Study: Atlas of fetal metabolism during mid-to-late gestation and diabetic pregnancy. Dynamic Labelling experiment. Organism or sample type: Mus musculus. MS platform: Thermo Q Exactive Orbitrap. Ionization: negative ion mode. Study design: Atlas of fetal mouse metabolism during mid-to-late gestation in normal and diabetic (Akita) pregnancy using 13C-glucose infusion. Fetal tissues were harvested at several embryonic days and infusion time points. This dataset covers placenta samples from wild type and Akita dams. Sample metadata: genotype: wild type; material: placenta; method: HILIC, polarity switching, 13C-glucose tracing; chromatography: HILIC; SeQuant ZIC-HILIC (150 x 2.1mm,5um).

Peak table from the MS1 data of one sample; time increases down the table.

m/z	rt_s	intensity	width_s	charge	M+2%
609.0860	558	9.5e4	13	-	-
387.0087	558	8.5e4	22	-	-
314.9644	558	6.0e4	16	-	-
228.9954	558	5.7e4	36	-	-
294.0822	558	4.1e4	16	-	-
220.8988	558	3.3e4	66	-	-
145.0968	558	3.0e4	22	-	-
326.9727	558	3.0e4	32	-	-
235.9906	558	2.8e4	23	-	-
425.0380	558	2.6e4	19	-	-
406.0762	558	2.5e4	20	-	-
549.0608	558	2.2e4	13	-	-
137.0230	558	1.6e4	35	-	-
79.9555	561	1.6e5	16	-	-
106.0397	561	1.0e5	42	-	-
707.0627	561	8.7e4	13	-	-
365.9888	561	8.0e4	13	-	-
456.0204	561	6.8e4	16	-	-
293.9683	561	6.8e4	13	-	-
188.0552	561	5.3e4	19	-	-
196.9900	561	3.8e4	22	-	-
582.1199	561	3.4e4	13	-	-
408.9910	561	3.4e4	16	-	-
123.9996	561	3.0e4	19	-	-
132.0555	561	2.9e4	19	-	-
405.1266	561	2.8e4	22	-	-
727.1100	561	2.6e4	13	-	-
358.8863	561	2.3e4	66	-	-
307.1502	564	1.8e5	22	1	-
189.0505	564	1.8e5	22	-	-
338.9875	564	1.1e5	26	-	-
486.0308	564	8.7e4	16	-	-
135.0232	564	7.9e4	36	-	-
285.0485	564	6.8e4	19	-	-
603.9636	564	6.0e4	22	-	-
861.1659	564	5.4e4	22	-	-
335.1562	564	5.3e4	16	-	-
126.0101	564	5.1e4	22	-	-
377.0114	564	3.9e4	13	-	-
723.9224	564	2.8e4	16	-	-
